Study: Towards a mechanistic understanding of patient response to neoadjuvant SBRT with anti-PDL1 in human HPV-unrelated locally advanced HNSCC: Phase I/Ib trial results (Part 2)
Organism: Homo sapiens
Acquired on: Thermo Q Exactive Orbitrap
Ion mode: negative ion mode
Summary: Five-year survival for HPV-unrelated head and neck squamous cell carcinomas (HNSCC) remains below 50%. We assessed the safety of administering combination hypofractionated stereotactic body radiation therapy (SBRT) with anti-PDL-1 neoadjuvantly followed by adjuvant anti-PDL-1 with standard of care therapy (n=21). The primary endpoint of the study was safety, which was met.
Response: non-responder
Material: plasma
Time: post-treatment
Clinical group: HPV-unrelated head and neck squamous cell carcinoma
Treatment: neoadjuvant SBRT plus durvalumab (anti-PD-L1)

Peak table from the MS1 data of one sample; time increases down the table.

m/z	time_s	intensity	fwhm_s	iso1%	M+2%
306.960	234	1.6e4	11	-	-
178.883	234	9.9e3	5	-	-
173.008	235	4.5e4	11	-	-
129.018	235	3.7e4	11	-	-
118.898	235	1.9e4	8	-	-
176.894	235	1.2e4	11	-	-
118.997	235	1.1e4	6	-	-
202.902	235	2.2e4	20	-	-
176.935	235	1.7e4	12	-	-
161.912	235	1.4e4	9	-	-
306.857	235	1.4e4	7	-	-
346.055	235	1.2e4	15	-	-
300.100	235	9.1e3	5	-	-
221.121	236	1.1e5	19	11	-
174.946	236	4.4e4	28	-	-
217.853	236	4.3e4	11	-	-
242.872	236	4.2e4	15	-	-
294.993	236	2.4e4	7	-	-
312.855	236	2.4e4	8	-	-
310.855	236	2.2e4	5	-	-
290.945	236	2.2e4	7	-	-
376.131	236	1.2e4	8	-	-
296.828	236	1.2e4	4	-	-
308.855	236	1.0e4	5	-	-
138.895	236	9.9e3	11	-	-
88.011	236	9.8e3	11	-	-
351.997	236	9.0e3	6	-	-
184.954	236	3.2e4	8	-	-
632.172	236	1.5e4	7	-	-
273.883	236	1.5e4	16	-	-
66.010	236	1.6e4	18	-	-
202.928	236	1.0e4	8	-	-
104.034	236	7.2e3	4	-	-
166.890	236	7.2e3	4	-	-
96.976	237	4.4e4	26	-	-
156.004	237	1.0e4	7	-	-
154.050	237	7.8e3	5	-	-
272.883	237	7.5e4	15	-	-
93.027	237	3.4e4	26	-	-
214.859	237	1.8e4	11	-	-
207.105	237	1.8e4	14	-	-
218.852	237	1.2e4	7	-	-
292.837	237	1.1e4	4	-	-
227.041	237	9.7e3	9	-	-
216.853	238	1.7e5	11	-	-
103.039	238	1.2e5	35	-	-
294.831	238	9.0e4	7	30	-
95.979	238	8.5e4	25	-	-
346.993	238	5.7e4	23	-	-
156.959	238	2.3e4	8	-	-
201.904	238	2.0e4	22	-	-
338.795	238	1.5e4	11	-	-
339.796	238	1.1e4	7	-	-
215.067	238	1.1e4	5	-	-
93.021	238	1.0e4	9	-	-
219.175	238	1.0e4	11	-	-
138.889	238	5.0e4	11	-	-
244.939	238	4.8e4	8	-	-
200.949	238	3.4e4	8	-	-
426.022	238	2.6e4	29	-	-
337.796	238	1.7e4	9	-	-
80.010	238	1.7e4	15	-	-
98.965	238	1.6e4	12	-	-
208.934	238	1.4e4	14	-	-
181.013	238	1.2e4	9	-	-
132.945	238	1.0e4	9	-	-
234.819	238	8.8e3	4	-	-
125.059	238	6.7e3	4	-	-
365.003	239	9.3e3	8	-	-
139.039	239	7.7e3	3	-	-
195.905	239	1.7e5	15	-	-
340.796	240	2.2e4	10	-	-
336.795	240	9.2e3	6	-	-
116.042	240	8.7e3	7	-	-
147.019	240	8.5e3	3	-	-
192.910	241	5.4e4	14	-	-
83.031	241	3.9e4	26	-	-
196.909	241	3.9e4	27	-	-
115.029	241	3.6e4	23	-	-
204.903	241	3.0e4	25	-	-
216.088	241	2.4e4	14	-	-
115.989	241	1.9e4	27	-	-
125.023	241	1.6e4	7	-	-
162.077	241	1.6e4	15	-	-
210.925	241	1.5e4	24	-	-
334.797	241	1.5e4	8	-	-
291.083	241	1.4e4	14	-	-
200.903	241	1.4e4	22	-	-
203.904	241	1.4e4	23	-	-
108.038	241	1.2e4	19	-	-
239.104	241	1.1e4	3	-	-
97.028	241	1.0e4	11	-	-
237.089	241	9.8e3	6	-	-
197.082	241	9.6e3	7	-	-
344.999	241	9.2e3	6	-	-
101.974	241	8.2e3	5	-	-
199.073	241	8.0e3	5	-	-
143.035	241	2.0e4	24	-	-
125.059	241	9.3e3	3	-	-
241.084	242	7.1e3	3	-	-
110.968	243	8.7e3	8	-	-
118.950	243	2.0e4	18	-	-
351.012	243	9.1e3	4	-	-
156.920	244	3.1e4	24	-	-
505.988	244	2.0e4	18	-	-
103.029	244	1.3e4	22	-	-
196.062	244	1.3e4	18	-	-
155.035	244	1.2e4	18	-	-
182.988	244	1.1e4	11	-	-
131.035	244	1.3e5	16	-	-
89.013	244	7.4e4	27	-	-
181.008	244	3.9e4	8	-	-
190.072	244	3.0e4	12	-	-
138.909	244	2.6e4	18	-	-
180.077	244	2.1e4	18	-	-
191.093	244	2.1e4	12	-	-
222.936	244	1.6e4	9	-	-
152.082	244	1.6e4	20	-	-
136.039	244	1.6e4	28	-	-
117.002	244	1.5e4	29	-	-
160.062	244	1.5e4	18	-	-
204.088	244	1.4e4	18	-	-
118.968	244	1.4e4	12	-	-
174.886	244	1.3e4	20	-	-
172.070	244	1.2e4	8	-	-
125.071	244	1.2e4	5	-	-
173.496	244	1.1e4	4	-	-
182.922	244	9.9e3	4	-	-
164.065	244	9.4e3	12	-	-
215.093	244	9.3e3	6	-	-
156.004	244	8.6e3	3	-	-
213.077	244	8.5e3	4	-	-
184.915	244	7.8e3	2	-	-
169.122	244	7.8e3	8	-	-
99.005	245	1.8e5	16	-	-
135.055	245	5.4e4	19	-	-
204.970	245	3.7e4	9	-	-
164.956	245	3.4e4	12	-	-
128.003	245	2.7e4	11	-	-
164.977	245	1.9e4	6	-	-
228.088	245	1.4e4	16	-	-
119.043	245	1.4e4	23	-	-
123.066	245	1.3e4	11	-	-
178.962	245	1.0e4	22	-	-
243.099	245	8.6e3	7	-	-
188.938	245	2.3e4	7	-	-
214.073	245	1.7e4	11	-	-
176.082	245	1.4e4	22	-	-
100.984	246	8.7e4	17	-	-
104.024	246	5.9e4	22	-	-
146.035	246	4.8e4	23	-	-
228.931	246	2.6e4	6	-	-
184.949	246	2.5e4	12	-	-
151.061	246	2.4e4	17	-	-
180.925	246	2.4e4	8	-	-
122.966	246	2.1e4	7	-	-
198.965	246	2.0e4	8	-	-
210.078	246	1.9e4	18	-	-
128.958	246	1.8e4	10	-	-
131.043	246	1.8e4	21	-	-
124.058	246	1.6e4	20	-	-
129.044	246	1.3e4	22	-	-
172.051	246	1.3e4	15	-	-
209.004	246	1.1e4	6	-	-
164.963	246	1.1e4	9	-	-
128.979	246	1.1e4	6	-	-
118.028	246	8.6e3	6	-	-
140.985	246	1.5e5	34	-	-
134.972	246	1.4e5	16	-	-
163.061	246	1.2e5	17	-	-
176.983	246	1.0e5	13	-	-
162.066	246	7.5e4	17	-	-
152.977	246	7.3e4	7	-	-
116.024	246	7.2e4	24	-	-
166.993	246	6.7e4	8	-	-
102.955	246	6.4e4	12	-	-
162.959	246	5.6e4	8	-	-
190.954	246	5.3e4	7	-	-
160.050	246	4.8e4	15	-	-
218.949	246	4.7e4	7	-	-
213.001	246	4.6e4	15	-	-
115.005	246	4.4e4	29	-	-
151.050	246	4.3e4	25	-	-
111.055	246	4.0e4	25	-	-
74.960	246	4.0e4	15	-	-
116.971	246	4.0e4	10	-	-
232.965	246	3.0e4	8	-	-
369.982	246	2.4e4	9	-	-
104.952	246	2.3e4	12	-	-
94.924	246	2.3e4	14	-	-
178.972	246	2.2e4	19	-	-
194.988	246	2.2e4	7	-	-
147.055	246	2.0e4	20	-	-
166.956	246	1.9e4	7	-	-
168.077	246	1.8e4	19	-	-
176.046	246	1.8e4	19	-	-
150.961	246	1.8e4	9	-	-
154.927	246	1.7e4	21	-	-
178.902	246	1.7e4	13	-	-
149.054	246	1.7e4	13	-	-
188.057	246	1.6e4	13	-	-
76.957	246	1.6e4	13	-	-
206.897	246	1.6e4	11	-	-
158.035	246	1.6e4	13	-	-
219.088	246	1.6e4	20	-	-
180.972	246	1.4e4	11	-	-
217.072	246	1.3e4	26	-	-
238.833	246	1.2e4	18	-	-
163.966	246	1.1e4	12	-	-
230.104	246	1.1e4	9	-	-
184.874	246	1.1e4	5	-	-
142.948	246	9.6e3	6	-	-
149.082	246	9.5e3	8	-	-
165.066	246	9.4e3	5	-	-
126.066	246	8.7e3	13	-	-
125.059	246	8.6e3	9	-	-
246.981	247	1.6e4	6	-	-
220.913	247	1.6e4	9	-	-
208.920	247	1.3e4	6	-	-
151.069	247	1.2e4	14	-	-
220.083	247	9.5e3	8	-	-
144.974	247	8.8e3	7	-	-
254.961	247	2.4e4	14	-	-
156.964	247	1.0e4	7	-	-
145.097	247	1.0e4	16	-	-
295.004	247	9.7e3	3	-	-
175.061	247	6.6e4	15	-	-
149.046	247	6.5e4	14	-	-
152.938	247	2.9e4	16	-	-
193.072	247	2.9e4	18	-	-
191.056	247	2.3e4	20	-	-
156.954	247	2.2e4	9	-	-
190.061	247	1.6e4	15	-	-
232.083	247	1.2e4	14	-	-
280.989	247	1.1e4	4	-	-
207.088	247	1.1e4	16	-	-
149.071	247	1.0e4	13	-	-
187.062	248	3.8e4	14	-	-
144.922	248	2.4e4	17	-	-
240.945	248	2.0e4	18	-	-
153.066	248	2.0e4	20	-	-
139.061	248	1.4e4	13	-	-
157.011	248	1.3e4	13	-	-
142.061	248	1.2e4	15	-	-
171.076	248	1.2e4	20	-	-
234.983	248	1.0e4	14	-	-
145.060	248	7.9e3	4	-	-
110.043	248	4.4e4	20	-	-
108.044	248	1.9e4	30	-	-
153.041	248	9.5e3	13	-	-
94.028	249	5.4e4	23	-	-
178.061	249	4.8e4	19	-	-
92.926	249	3.0e4	18	-	-
137.045	249	2.7e4	15	-	-
96.044	249	2.2e4	25	-	-
194.939	249	1.9e4	18	-	-
137.054	249	1.6e4	21	-	-
167.056	249	1.3e4	17	-	-
111.038	249	1.2e4	11	-	-
232.978	249	1.2e4	28	-	-
163.050	249	1.2e4	10	-	-
181.072	249	1.2e4	18	-	-
218.068	249	1.1e4	8	-	-
142.995	249	1.1e4	12	-	-
196.072	249	9.1e3	13	-	-
99.055	249	1.1e4	15	-	-
119.034	250	9.3e3	15	-	-
179.056	250	3.0e4	20	-	-
84.019	250	2.9e4	22	-	-
112.050	250	1.5e4	18	-	-
200.057	250	9.9e3	2	-	-
165.066	250	8.9e3	4	-	-
190.887	250	6.8e3	7	-	-
123.007	251	8.2e3	35	-	-
149.034	252	2.1e4	15	-	-
151.014	252	7.2e3	3	-	-
98.034	252	7.8e4	16	-	-
127.050	252	7.2e4	20	-	-
139.050	252	6.0e4	19	-	-
166.061	252	5.1e4	18	-	-
85.039	252	2.1e4	16	-	-
203.056	252	1.2e4	28	-	-
154.935	252	1.1e4	16	-	-
176.057	252	9.0e3	7	-	-
122.974	252	7.8e3	3	-	-
218.963	252	7.4e3	13	-	-
121.039	252	1.2e5	20	-	-
140.045	252	9.2e4	19	-	-
231.937	252	2.8e4	15	-	-
155.946	252	9.2e3	16	-	-
344.998	252	6.9e3	3	-	-
221.067	252	6.7e3	7	-	-
131.081	254	9.1e3	7	-	-
256.865	254	7.1e3	14	-	-
117.019	255	8.3e3	4	-	-
93.020	255	7.1e3	7	-	-
160.934	255	5.7e3	4	-	-
131.045	256	1.1e4	7	-	-
122.071	256	5.6e3	8	-	-
144.019	257	8.5e3	5	-	-
118.925	257	4.5e4	14	-	-
138.055	257	6.1e3	5	-	-
103.029	257	5.5e3	12	-	-
136.990	258	6.7e3	15	-	-
154.086	258	5.3e3	3	-	-
346.055	258	5.6e3	7	-	-
391.020	259	5.7e3	3	-	-
154.013	259	5.1e3	4	-	-
144.044	259	4.8e3	3	-	-
106.048	260	9.0e3	12	-	-
190.928	260	6.8e3	28	-	-
118.028	260	5.8e3	4	-	-
157.024	261	5.2e3	9	-	-
167.070	261	4.8e3	4	-	-
369.982	261	4.2e3	3	-	-
133.014	262	4.0e3	3	-	-
221.067	262	4.3e3	3	-	-
272.860	262	4.1e3	4	-	-
131.045	263	1.0e4	4	-	-
139.075	263	5.7e3	3	-	-
160.934	263	4.8e3	5	-	-
238.833	264	5.3e3	12	-	-
96.976	265	2.5e4	5	-	-
207.105	265	7.1e3	17	-	-
198.965	265	5.1e3	3	-	-
115.002	266	1.2e4	12	-	-
128.009	266	8.2e3	20	-	-
110.974	266	7.9e3	35	-	-
102.063	266	6.9e3	14	-	-
93.000	266	6.7e3	4	-	-
206.897	266	5.4e3	4	-	-
172.061	266	5.2e3	5	-	-
219.175	266	5.0e3	5	-	-
365.003	266	4.9e3	6	-	-
391.021	266	4.7e3	15	-	-
190.072	266	4.5e3	7	-	-
177.859	266	5.9e3	12	-	-
194.988	266	5.8e3	7	-	-
196.894	266	5.5e3	5	-	-
102.026	266	4.9e3	4	-	-
158.045	267	5.7e3	23	-	-
142.086	267	5.4e3	5	-	-
162.055	267	5.3e3	18	-	-
94.011	267	5.0e3	4	-	-
96.976	268	2.5e4	16	-	-
131.035	268	1.9e4	4	-	-
151.025	268	5.8e3	9	-	-
136.897	268	9.8e3	20	-	-
153.091	268	5.8e3	5	-	-
133.014	268	5.6e3	8	-	-
106.003	268	5.4e3	13	-	-
83.049	268	5.3e3	10	-	-
142.061	268	5.1e3	14	-	-
145.097	269	5.0e3	4	-	-
121.014	269	4.0e3	4	-	-
105.029	269	5.9e3	10	-	-
181.072	270	5.5e3	4	-	-
206.897	270	4.1e3	4	-	-
142.974	270	5.1e3	5	-	-
129.988	270	4.8e3	5	-	-
152.885	271	6.8e3	8	-	-
153.054	271	6.3e3	24	-	-
212.849	271	5.9e3	15	-	-
144.065	271	5.6e3	9	-	-
198.905	271	5.6e3	10	-	-
139.075	271	5.5e3	3	-	-
131.081	271	5.3e3	8	-	-
120.895	271	5.1e3	4	-	-
121.059	271	3.9e3	4	-	-
131.035	271	1.8e4	3	-	-
266.834	271	7.1e3	19	-	-
203.092	271	6.4e3	11	-	-
161.912	271	6.3e3	12	-	-
213.149	271	5.4e3	4	-	-
221.067	271	4.9e3	7	-	-
178.858	271	4.4e3	5	-	-
145.014	272	8.0e3	16	-	-
131.045	273	1.3e4	9	-	-
173.056	273	5.9e3	16	-	-
143.035	273	7.3e3	16	-	-
145.024	273	5.5e3	4	-	-
196.072	273	5.5e3	10	-	-
134.023	273	5.2e3	8	-	-
153.041	273	4.8e3	5	-	-
165.066	273	4.0e3	4	-	-
131.035	274	1.6e4	3	-	-
144.044	274	6.1e3	13	-	-
167.070	274	4.4e3	5	-	-
183.138	274	3.5e3	4	-	-
118.925	274	3.4e4	6	-	-
148.014	274	6.0e3	12	-	-
193.023	274	5.5e3	5	-	-
178.902	274	4.9e3	6	-	-
100.014	275	7.2e3	18	-	-
151.025	275	7.0e3	8	-	-
83.995	275	6.0e3	5	-	-
281.248	275	5.5e3	6	-	-
106.016	275	5.5e3	7	-	-
121.014	275	5.1e3	5	-	-
139.075	275	3.9e3	3	-	-
